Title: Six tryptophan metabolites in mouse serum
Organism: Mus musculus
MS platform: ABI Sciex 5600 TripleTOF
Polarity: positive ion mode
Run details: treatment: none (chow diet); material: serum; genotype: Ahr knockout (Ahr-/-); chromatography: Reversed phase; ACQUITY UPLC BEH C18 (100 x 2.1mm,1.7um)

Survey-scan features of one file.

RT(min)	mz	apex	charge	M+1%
11.83	333.1677	3.1e2	-	-
11.83	117.9343	1.4e2	-	-
11.87	433.2594	4.1e2	-	-
11.87	506.1955	2.9e2	-	-
11.87	455.2706	2.7e2	-	-
11.87	335.1820	2.2e2	-	-
11.87	78.9985	1.1e2	-	-
11.87	61.0392	1.1e2	-	-
11.87	143.9588	8.8e1	-	-
11.92	55.0085	1.5e2	-	-
11.96	421.3088	8.1e2	-	-
11.96	305.1728	2.9e2	-	-
12.00	267.1554	7.5e2	-	-
12.00	239.1644	7.2e2	-	-
12.00	497.3233	6.3e2	-	-
12.00	499.2984	4.5e2	-	-
12.00	518.8321	2.7e2	-	-
12.00	496.8195	2.0e2	-	-
12.00	126.9634	1.5e2	-	-
12.04	405.2640	1.2e3	-	-
12.04	345.2064	6.2e2	-	-
12.04	252.1593	5.5e2	-	-
12.04	393.3127	5.5e2	-	-
12.04	221.1531	5.0e2	-	-
12.04	425.3048	3.5e2	-	-
12.04	320.1665	1.9e2	-	-
12.09	491.2415	8.1e2	-	-
12.09	369.1891	7.7e2	-	-
12.09	519.2287	7.0e2	-	-
12.09	377.2311	5.5e2	-	-
12.09	451.2433	4.2e2	-	-
12.09	467.3158	3.8e2	-	-
12.09	550.3144	3.3e2	-	-
12.09	126.9601	3.0e2	-	-
12.09	478.2915	2.9e2	-	-
12.09	369.2241	2.3e2	-	-
12.09	337.1974	2.3e2	-	-
12.09	565.3367	2.2e2	-	-
12.13	383.2042	1.3e3	-	-
12.13	297.1676	1.0e3	-	-
12.13	386.2887	9.6e2	-	-
12.13	810.5938	6.0e2	-	-
12.13	266.1702	5.8e2	-	-
12.13	309.2033	5.6e2	-	-
12.13	423.2857	4.8e2	-	-
12.13	324.1883	4.3e2	-	-
12.13	281.1727	4.0e2	-	-
12.13	337.2470	3.6e2	-	-
12.13	335.1243	3.5e2	-	-
12.13	89.9388	2.5e2	-	-
12.13	293.1712	2.4e2	-	-
12.13	606.8802	2.3e2	-	-
12.13	226.1808	1.6e2	-	-
12.13	186.2226	1.3e2	-	-
12.17	279.1553	8.0e2	-	-
12.17	323.1827	7.1e2	-	-
12.17	413.2652	5.9e2	-	-
12.17	495.3106	4.9e2	-	-
12.17	237.1835	3.6e2	-	-
12.17	411.3237	3.1e2	-	-
12.17	375.1526	3.0e2	-	-
12.17	84.9935	1.8e2	-	-
12.17	585.3019	1.5e2	-	-
12.22	471.3083	3.9e2	-	-
12.26	423.1978	7.0e2	-	-
12.26	333.2038	2.6e2	-	-
12.30	401.2256	4.3e2	-	-
12.30	393.2328	2.7e2	-	-
12.39	436.2536	1.1e3	-	-
12.39	437.3049	1.1e3	-	-
12.39	321.1675	3.9e2	-	-
12.39	310.2066	3.9e2	-	-
12.43	462.2718	7.8e2	-	-
12.43	528.3135	7.4e2	-	-
12.43	366.1963	4.9e2	-	-
12.43	388.1832	4.8e2	-	-
12.43	366.1360	4.4e2	-	-
12.43	395.2051	4.1e2	-	-
12.43	244.1913	3.0e2	-	-
12.48	518.3240	1.2e3	-	-
12.48	353.1565	1.0e3	-	-
12.48	431.3128	9.8e2	-	-
12.48	485.2337	4.9e2	-	-
12.48	310.1335	4.3e2	-	-
12.48	520.3343	4.0e2	-	-
12.48	335.1261	3.1e2	-	-
12.52	475.3406	1.3e3	-	-
12.52	621.3013	5.3e2	-	-
12.52	293.1727	5.0e2	-	-
12.52	506.3043	4.9e2	-	-
12.52	527.2937	3.7e2	-	-
12.56	281.1724	6.5e2	-	-
12.61	263.1632	9.1e2	-	-
12.61	472.3030	3.1e2	-	-
12.65	497.2753	8.0e2	-	-
12.65	433.3306	6.8e2	-	-
12.65	407.2804	6.4e2	-	-
12.65	469.2859	3.8e2	-	-
12.65	576.8773	3.1e2	-	-
12.69	333.1681	1.1e3	-	-
12.69	414.3193	1.0e3	-	-
12.69	535.3267	6.7e2	-	-
12.69	498.2893	6.6e2	-	-
12.69	513.3144	6.5e2	-	-
12.69	337.1981	5.7e2	-	-
12.69	369.2234	5.7e2	-	-
12.69	213.1101	5.6e2	-	-
12.69	601.3641	5.5e2	-	-
12.69	425.3028	4.8e2	-	-
12.69	835.6646	4.6e2	-	-
12.69	289.1790	3.4e2	-	-
12.69	491.8021	3.3e2	-	-
12.69	251.1627	3.0e2	-	-
12.69	362.2519	2.7e2	-	-
12.69	211.1321	2.5e2	-	-
12.69	415.2759	2.4e2	-	-
12.74	335.2193	8.2e2	-	-
12.74	511.2897	5.6e2	-	-
12.74	399.3242	5.3e2	-	-
12.74	534.3179	5.3e2	-	-
12.74	600.3298	4.9e2	-	-
12.74	375.2137	3.5e2	-	-
12.74	271.1902	3.5e2	-	-
12.74	442.2134	3.0e2	-	-
12.74	85.9402	1.6e2	-	-
12.78	305.1721	4.8e2	-	-
12.78	223.1689	4.5e2	-	-
12.78	309.1682	4.0e2	-	-
12.78	323.1835	3.7e2	-	-
12.78	295.2268	3.6e2	-	-
12.78	221.1519	3.6e2	-	-
12.78	233.1152	1.6e2	-	-
12.82	447.3078	8.6e2	-	-
12.82	431.3131	8.2e2	-	-
12.82	383.2384	7.8e2	-	-
12.82	429.2986	6.6e2	-	-
12.82	213.1086	3.7e2	-	-
12.86	285.2045	8.2e2	-	-
12.86	449.3250	5.2e2	-	-
12.86	637.4073	4.7e2	-	-
12.86	535.3205	3.7e2	-	-
12.86	253.1792	3.2e2	-	-
12.91	586.3505	1.1e3	-	-
12.91	540.3589	7.7e2	-	-
12.91	359.2176	6.7e2	-	-
12.91	630.3852	6.6e2	-	-
12.91	395.2400	6.1e2	-	-
12.91	593.3838	6.0e2	-	-
12.91	538.3482	5.2e2	-	-
12.91	505.3288	4.7e2	-	-
12.91	445.2922	4.3e2	-	-
12.91	453.1899	4.2e2	-	-
12.91	551.3530	3.0e2	-	-
12.91	544.2619	2.7e2	-	-
12.91	809.6494	2.4e2	-	-
12.91	251.1967	2.1e2	-	-
12.95	500.3024	1.2e3	-	-
12.95	479.2812	9.5e2	-	-
12.95	555.2965	9.0e2	-	-
12.95	563.3516	7.2e2	-	-
12.95	589.2329	6.8e2	-	-
12.95	501.3021	6.7e2	-	-
12.95	550.3344	6.5e2	-	-
12.95	415.3169	6.4e2	-	-
12.95	603.2927	5.0e2	-	-
12.95	577.2784	4.3e2	-	-
12.95	320.1646	2.4e2	-	-
12.99	479.2877	8.7e2	-	-
12.99	457.2919	8.3e2	-	-
12.99	417.3351	7.9e2	-	-
12.99	265.1789	7.4e2	-	-
12.99	398.3409	5.5e2	-	-
12.99	580.3661	4.7e2	-	-
12.99	417.2864	3.9e2	-	-
12.99	643.2862	3.6e2	-	-
12.99	331.1516	3.1e2	-	-
12.99	255.2320	2.9e2	-	-
13.04	249.1853	1.1e3	-	-
13.04	307.1878	9.6e2	-	-
13.04	267.1952	6.8e2	-	-
13.04	386.1987	6.6e2	-	-
13.04	255.1950	6.2e2	-	-
13.04	466.2896	6.1e2	-	-
13.04	480.2802	4.9e2	-	-
13.04	291.1582	4.2e2	-	-
13.04	403.2746	3.9e2	-	-
13.04	497.3372	3.3e2	-	-
13.04	237.1847	2.1e2	-	-
13.08	281.1384	1.1e3	-	-
13.08	495.3108	7.0e2	-	-
13.08	473.2654	4.0e2	-	-
13.12	628.3569	7.6e2	-	-
13.12	251.1629	5.3e2	-	-
13.12	584.3820	4.5e2	-	-
13.12	377.2296	3.8e2	-	-
13.12	453.2969	3.2e2	-	-
13.12	800.6734	3.0e2	-	-
13.17	516.3074	1.2e3	-	-
13.17	209.1170	7.3e2	-	-
13.21	695.4517	7.9e2	-	-
13.21	739.4776	5.5e2	-	-
13.25	386.3265	1.1e3	-	-
13.30	455.3146	1.1e3	-	-
13.30	417.2843	9.9e2	-	-
13.30	607.4011	6.9e2	-	-
13.30	539.2837	6.3e2	-	-
13.30	444.3172	5.4e2	-	-
13.30	435.3020	4.7e2	-	-
13.30	291.1947	4.0e2	-	-
13.34	506.3592	1.2e3	-	-
13.34	317.2110	9.6e2	-	-
13.34	815.6882	8.0e2	-	-
13.34	473.8164	7.1e2	-	-
13.34	485.2350	7.0e2	-	-
13.34	126.9608	5.3e2	-	-
13.34	532.3441	4.2e2	-	-
13.38	363.2505	8.3e2	-	-
13.38	842.5113	8.2e2	-	-
13.38	309.2039	7.3e2	-	-
13.38	780.5862	6.7e2	-	-
13.38	796.5739	5.5e2	-	-
13.38	321.2042	4.9e2	-	-
13.43	701.5564	1.2e3	1	49
13.43	525.3035	1.1e3	-	-
13.43	465.2994	6.2e2	-	-
13.43	293.2099	6.1e2	-	-
13.43	836.6692	4.8e2	-	-
13.43	436.3004	3.5e2	-	-
13.47	572.3612	7.5e2	-	-
13.47	848.6122	7.4e2	-	-
13.47	297.2432	3.8e2	-	-
13.51	778.5672	1.1e3	-	-
13.51	612.9053	9.7e2	-	-
13.51	590.8871	9.2e2	-	-
13.51	383.3249	9.2e2	-	-
13.51	860.6001	8.8e2	-	-
13.51	726.4172	8.7e2	-	-
13.51	811.6642	7.3e2	-	-
13.51	571.3576	6.8e2	-	-
13.51	429.2982	6.7e2	-	-
13.51	84.9939	4.1e2	-	-
13.51	69.9932	3.6e2	-	-
13.56	784.5789	1.3e3	-	-
13.56	730.5750	1.2e3	-	-
13.56	824.6123	1.1e3	-	-
13.56	124.9634	1.1e3	-	-
13.56	398.8396	1.0e3	-	-
13.56	122.0957	1.0e3	-	-
13.56	825.6161	9.3e2	-	-
13.56	407.3458	9.1e2	2	67
13.56	802.6215	8.9e2	-	-
13.56	385.8328	7.7e2	-	-
13.56	568.8755	7.3e2	-	-
13.56	434.7687	6.1e2	-	-
13.56	804.5837	5.6e2	-	-
13.60	815.6808	1.1e3	-	-
13.60	621.4147	9.9e2	-	-
13.60	823.6005	7.2e2	-	-
13.64	480.8246	1.1e3	-	-
13.64	355.2588	4.6e2	-	-
13.69	559.2874	1.2e3	-	-
13.69	620.4091	1.2e3	-	-
13.69	664.4401	1.1e3	-	-
13.81	695.4362	7.8e2	-	-
13.86	301.1347	1.2e3	-	-
13.94	913.5999	8.8e2	-	-
13.99	83.9960	1.1e3	-	-
13.99	98.9603	5.8e2	-	-
13.99	384.2502	4.3e2	-	-
14.03	596.3906	1.1e3	-	-
14.03	574.3783	9.9e2	-	-
14.07	825.5460	1.1e3	-	-
14.07	752.5559	9.4e2	-	-
14.07	590.3269	7.9e2	-	-
14.12	298.1442	1.2e3	-	-
14.16	391.3313	1.1e3	-	-
14.16	124.0861	8.7e2	-	-
14.16	519.3653	7.7e2	-	-
14.20	319.1619	1.3e3	-	-
14.20	309.1296	1.0e3	-	-
14.29	298.6457	5.6e2	-	-
14.38	758.5676	8.0e2	-	-
14.42	84.9947	4.7e2	-	-
14.46	690.4408	1.1e3	-	-
14.46	445.3706	9.9e2	-	-
14.46	825.6179	8.7e2	-	-
14.51	567.8851	1.2e3	-	-
14.51	662.9459	8.5e2	-	-
14.59	613.8749	8.4e2	-	-
14.59	695.4439	7.7e2	-	-
14.63	840.5747	8.3e2	-	-
14.68	339.2877	9.4e2	-	-
14.68	98.9609	7.6e2	-	-
14.72	391.2867	1.2e3	-	-
14.72	828.5516	1.1e3	-	-
14.72	126.9619	9.4e2	-	-
14.72	600.3904	8.9e2	-	-
14.72	666.4256	4.2e2	-	-
14.76	716.4535	1.2e3	-	-
14.76	618.9219	1.1e3	-	-
14.76	640.9345	9.8e2	2	122
14.76	465.2827	9.8e2	-	-
14.76	425.2908	9.1e2	-	-
14.76	735.9964	6.0e2	-	-
14.76	526.3387	5.8e2	-	-
14.76	429.2990	5.7e2	-	-
14.76	644.4176	4.5e2	-	-
14.81	501.8485	5.0e2	-	-
14.85	597.4114	6.4e2	-	-
14.89	691.9657	6.8e2	2	73
14.89	599.8879	5.2e2	-	-
14.89	434.7711	4.8e2	2	73
14.89	588.3942	4.7e2	-	-
14.98	349.2746	1.3e3	-	-
14.98	694.4505	1.1e3	-	-
14.98	670.4558	9.1e2	-	-
14.98	826.6286	8.2e2	-	-
14.98	823.6001	6.9e2	-	-
14.98	389.2641	6.1e2	-	-
14.98	820.5411	5.1e2	-	-
15.02	531.3620	1.1e3	-	-
15.02	812.5447	1.1e3	-	-
15.02	792.6207	8.7e2	-	-
15.02	443.3337	8.5e2	-	-
15.02	678.4411	8.2e2	-	-
15.02	574.8945	8.1e2	2	65
15.02	577.3740	7.8e2	-	-
15.02	897.1118	7.6e2	-	-
15.02	507.3628	7.3e2	-	-
15.02	435.8076	7.2e2	-	-
15.02	578.3722	7.1e2	-	-
15.02	413.7847	7.0e2	-	-
15.02	397.3828	6.9e2	-	-
15.02	669.9582	5.5e2	-	-
15.02	566.3807	5.2e2	-	-
15.02	690.4446	5.2e2	-	-
15.02	435.7707	5.2e2	-	-
15.02	493.3385	4.6e2	-	-
15.02	636.4196	4.5e2	-	-
15.07	672.4392	1.0e3	-	-
15.07	789.5071	7.0e2	-	-
15.07	606.3725	6.3e2	-	-
15.07	899.6930	6.2e2	-	-
15.07	400.3387	5.5e2	-	-
15.07	924.5192	4.5e2	-	-
15.07	811.5271	3.7e2	-	-
15.07	408.3498	3.7e2	-	-
15.07	78.9988	2.3e2	-	-
15.11	773.6259	7.6e2	-	-
15.11	902.5303	7.2e2	-	-
15.11	766.6528	3.9e2	-	-
15.15	528.3065	4.1e2	-	-
15.15	787.0271	3.8e2	-	-
15.24	778.5705	1.0e3	-	-
15.24	384.2047	7.7e2	-	-
15.24	781.5910	7.6e2	-	-
15.24	782.5801	6.7e2	-	-
15.24	844.5403	5.7e2	-	-
15.28	199.1687	1.3e3	-	-
15.28	878.5793	1.2e3	-	-
15.28	826.6179	1.2e3	-	-
15.28	871.8851	1.1e3	-	-
15.28	213.1842	1.1e3	-	-
15.28	678.4679	9.6e2	-	-
15.28	620.3919	8.9e2	-	-
15.28	686.9040	7.8e2	2	107
15.28	687.5519	7.7e2	-	-
15.28	337.1746	7.5e2	-	-
15.28	746.5684	7.4e2	-	-
15.28	533.3487	7.4e2	-	-
15.28	870.5556	7.3e2	-	-
15.28	494.3191	7.1e2	-	-
15.28	743.0059	7.1e2	2	70
15.28	872.9441	7.0e2	-	-
15.28	723.4645	6.2e2	-	-
15.28	774.6558	6.1e2	-	-
15.28	335.1262	6.0e2	-	-
15.28	426.3201	6.0e2	-	-
15.28	565.5193	5.9e2	-	-
15.28	643.4189	5.8e2	-	-
15.28	846.5999	5.8e2	-	-
15.28	375.2527	5.8e2	-	-
15.28	181.1582	5.8e2	-	-
15.28	171.1376	5.7e2	-	-
15.28	334.0081	5.7e2	-	-
15.28	798.5671	5.1e2	-	-
15.28	413.2676	4.7e2	-	-
15.28	577.5184	4.3e2	-	-
15.33	827.6327	1.3e3	1	55
15.33	879.5849	1.3e3	-	-
15.33	761.5881	1.2e3	-	-
15.33	849.6211	1.1e3	-	-
15.33	902.5773	1.1e3	-	-
15.33	862.6280	1.1e3	1	47
15.33	770.5987	1.1e3	-	-
15.33	309.1316	1.0e3	-	-
15.33	487.2972	1.0e3	-	-
15.33	250.1779	1.0e3	-	-
15.33	745.5887	9.9e2	-	-
15.33	745.4804	9.3e2	-	-
